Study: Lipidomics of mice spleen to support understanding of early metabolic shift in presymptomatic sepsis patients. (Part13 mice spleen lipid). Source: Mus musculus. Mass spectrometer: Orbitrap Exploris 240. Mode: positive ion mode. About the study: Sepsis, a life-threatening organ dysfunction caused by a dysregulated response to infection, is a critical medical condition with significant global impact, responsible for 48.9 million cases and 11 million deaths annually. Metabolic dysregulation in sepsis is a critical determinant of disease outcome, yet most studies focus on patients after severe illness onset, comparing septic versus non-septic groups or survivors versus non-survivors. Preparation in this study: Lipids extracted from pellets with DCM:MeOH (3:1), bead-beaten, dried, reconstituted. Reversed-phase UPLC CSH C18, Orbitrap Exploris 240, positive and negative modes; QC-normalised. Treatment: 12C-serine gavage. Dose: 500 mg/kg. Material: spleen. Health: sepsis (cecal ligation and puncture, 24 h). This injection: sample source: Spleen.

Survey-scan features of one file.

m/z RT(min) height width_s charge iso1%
537.148 3.27 2.9e5 4 1 48
415.038 3.27 2.5e5 4 - -
577.103 3.27 2.3e5 5 1 39
570.458 3.27 2.1e5 43 1 48
503.107 3.28 8.4e5 4 1 43
526.431 3.28 3.2e5 39 - -
505.086 3.28 2.1e5 3 - -
524.129 3.29 9.5e5 4 1 49
507.103 3.29 6.6e5 4 1 49
568.192 3.29 5.4e5 4 1 48
778.211 3.29 4.2e5 3 1 79
512.416 3.29 2.6e5 44 - -
656.226 3.30 7.7e5 8 1 50
521.117 3.30 4.2e5 5 1 49
239.149 3.30 2.1e5 24 - -
452.394 3.30 2.1e5 44 - -
688.162 3.31 2.3e5 8 - -
505.389 3.32 2.8e5 5 - -
681.494 3.32 2.3e5 4 - -
614.484 3.32 2.2e5 25 - -
535.335 3.32 2.0e5 5 - -
414.358 3.33 1.5e6 3 1 27
402.358 3.33 8.1e5 5 1 22
301.237 3.33 6.0e5 3 - -
203.086 3.33 4.3e5 5 - -
458.420 3.33 3.5e5 4 - -
779.580 3.33 2.9e5 3 - -
496.421 3.33 2.4e5 44 - -
429.293 3.34 4.9e5 5 1 38
472.436 3.34 2.9e5 3 - -
602.433 3.34 2.5e5 3 - -
529.344 3.34 2.2e5 3 - -
593.158 3.35 3.8e5 4 1 55
438.379 3.35 2.2e5 43 - -
588.447 3.36 9.4e5 3 1 42
593.402 3.36 7.3e5 3 1 35
644.511 3.38 4.5e5 3 1 41
778.211 3.40 2.6e5 3 1 64
452.446 3.41 1.0e6 4 1 33
340.285 3.42 3.5e5 4 2 50
297.082 3.43 9.8e5 4 - -
355.070 3.43 8.0e5 4 1 29
679.562 3.43 2.3e5 4 1 37
506.209 3.43 2.1e5 3 - -
281.051 3.43 2.0e5 5 - -
299.062 3.44 5.1e5 4 1 21
298.082 3.44 2.7e5 4 - -
461.151 3.44 2.6e5 4 1 44
649.124 3.44 2.1e5 3 - -
521.118 3.45 6.2e5 3 1 50
431.068 3.45 5.2e5 3 1 35
593.158 3.45 5.1e5 4 - -
759.566 3.45 3.7e5 5 1 48
594.158 3.45 3.2e5 3 - -
670.242 3.45 3.0e5 5 1 63
611.167 3.45 2.2e5 4 - -
612.166 3.45 2.0e5 4 1 54
538.145 3.46 1.5e6 4 1 53
595.135 3.46 7.9e5 4 1 52
656.226 3.46 5.9e5 4 1 58
635.128 3.46 5.7e5 4 1 56
672.219 3.46 5.7e5 4 1 63
651.102 3.46 5.2e5 4 1 52
800.531 3.46 2.6e5 4 1 53
744.468 3.46 2.4e5 3 1 53
788.551 3.47 5.3e5 3 1 44
844.614 3.47 2.5e5 3 1 51
793.507 3.47 2.2e5 4 1 58
816.581 3.47 2.0e5 3 - -
812.567 3.49 3.7e5 3 1 62
756.505 3.49 3.6e5 3 1 44
558.406 3.52 7.4e5 3 1 39
512.467 3.52 5.5e5 5 1 34
485.318 3.52 2.9e5 4 1 36
532.392 3.55 3.4e5 3 1 43
473.318 3.56 1.9e6 4 1 30
518.376 3.56 5.3e5 4 1 31
368.425 3.57 1.8e6 4 1 25
584.452 3.57 7.9e5 3 1 40
589.346 3.57 7.7e5 7 1 53
503.107 3.57 3.3e5 3 1 31
559.074 3.57 2.5e5 3 1 48
739.887 3.57 2.1e5 3 1 38
566.176 3.58 1.4e6 4 1 50
299.062 3.58 6.9e5 5 1 19
580.192 3.58 4.7e5 3 1 39
281.052 3.58 2.3e5 5 - -
478.178 3.62 3.3e5 5 1 45
688.162 3.64 2.0e5 5 - -
407.350 3.64 2.0e5 4 - -
694.417 3.65 5.3e5 5 1 43
489.313 3.66 6.9e5 3 1 31
621.327 3.66 3.2e5 4 1 48
534.371 3.66 2.9e5 4 1 40
562.402 3.67 1.5e6 3 1 40
490.344 3.69 4.6e5 3 - -
517.356 3.69 3.5e5 3 - -
288.922 3.69 2.4e5 30 - -
560.423 3.70 1.6e6 4 1 35
497.258 3.70 1.3e6 3 1 35
546.407 3.70 1.2e6 4 1 42
502.344 3.70 6.8e5 3 1 42
403.240 3.70 6.1e5 3 - -
300.145 3.70 3.8e5 23 - -
417.293 3.70 2.5e5 3 - -
281.051 3.73 7.7e5 6 - -
727.141 3.74 1.8e6 4 - -
464.131 3.74 1.4e6 5 - -
884.544 3.74 1.2e6 6 - -
746.222 3.74 1.1e6 5 - -
225.043 3.75 2.2e6 4 - -
729.225 3.75 2.1e6 5 - -
430.090 3.75 2.1e6 3 - -
743.239 3.75 1.2e6 4 - -
227.452 3.75 1.2e6 4 - -
519.139 3.75 1.1e6 5 - -
224.063 3.75 8.5e5 5 - -
285.010 3.75 8.0e5 5 - -
268.979 3.76 1.0e6 4 - -
649.124 3.78 1.2e6 3 - -
521.118 3.79 1.0e6 3 - -
671.241 3.79 3.6e5 3 - -
656.227 3.80 1.7e6 4 1 53
554.175 3.80 2.7e5 3 - -
545.395 3.82 3.0e5 5 - -
772.549 3.82 2.7e5 3 - -
304.300 3.82 2.2e5 56 - -
375.283 3.84 3.3e5 3 1 26
499.334 3.85 1.9e6 6 1 32
544.391 3.85 6.0e5 6 - -
558.406 3.85 3.3e5 5 1 44
798.562 3.85 2.8e5 5 1 53
600.453 3.85 2.1e5 4 - -
354.409 3.86 1.8e6 5 1 29
566.442 3.86 2.1e5 4 - -
419.350 3.88 3.0e5 6 1 28
675.676 3.92 2.1e6 3 1 41
860.544 3.94 8.3e5 4 1 56
560.423 3.94 6.0e5 4 1 41
360.324 3.94 5.6e5 5 1 26
487.334 3.94 3.6e5 4 1 30
688.162 3.96 1.9e6 5 1 60
375.283 3.96 2.3e5 4 1 23
886.560 4.01 2.2e5 4 1 59
371.240 4.02 4.1e5 4 1 17
300.145 4.02 3.6e5 56 - -
214.918 4.02 2.6e5 53 - -
800.580 4.02 2.5e5 5 1 52
586.439 4.04 2.2e6 4 1 38
513.349 4.04 1.4e6 3 1 36
669.155 4.04 9.4e5 4 - -
760.255 4.04 6.9e5 4 1 72
670.156 4.04 6.5e5 4 - -
822.147 4.04 6.2e5 4 1 72
706.190 4.04 6.2e5 3 - -
671.154 4.04 4.6e5 4 1 48
593.158 4.04 2.6e5 5 1 54
236.168 4.04 2.1e5 5 - -
772.548 4.04 2.1e5 5 1 51
705.194 4.05 6.8e5 3 - -
572.421 4.05 4.8e5 5 1 38
709.148 4.05 3.6e5 5 1 65
558.405 4.05 3.5e5 4 1 46
746.238 4.05 3.3e5 5 1 76
836.544 4.06 1.4e6 9 1 50
732.223 4.06 7.7e5 5 1 66
499.334 4.06 2.2e5 5 1 45
666.465 4.07 2.0e5 5 1 50
538.181 4.08 6.6e5 5 1 52
398.399 4.08 6.2e5 5 1 29
852.230 4.09 3.6e5 5 1 75
460.363 4.09 3.3e5 5 1 32
730.245 4.11 8.2e5 5 1 69
505.087 4.11 4.0e5 5 1 52
297.279 4.11 2.0e5 6 1 30
595.136 4.12 1.0e6 4 1 57
705.213 4.12 9.1e5 7 1 41
312.326 4.12 6.1e5 4 1 27
723.143 4.12 2.5e5 4 1 63
707.169 4.12 2.4e5 4 1 73
685.185 4.12 2.4e5 4 1 66
819.517 4.14 2.8e5 9 1 52
336.260 4.16 5.7e5 5 3 73
638.271 4.16 5.4e5 5 1 55
299.062 4.16 4.6e5 5 1 22
598.148 4.16 4.0e5 5 1 41
617.153 4.16 2.5e5 5 - -
610.239 4.16 2.1e5 3 - -
503.107 4.17 5.0e5 4 1 48
593.158 4.17 2.6e5 6 1 48
740.222 4.17 2.0e5 11 - -
1006.767 4.18 1.1e6 4 1 70
656.226 4.18 2.2e5 6 1 59
822.147 4.19 4.3e5 4 1 77
934.640 4.19 2.7e5 5 1 50
629.377 4.20 6.6e5 5 1 41
642.211 4.20 6.5e5 5 1 60
538.447 4.21 2.4e5 4 1 40
431.309 4.22 3.6e5 5 1 27
586.438 4.22 3.0e5 5 - -
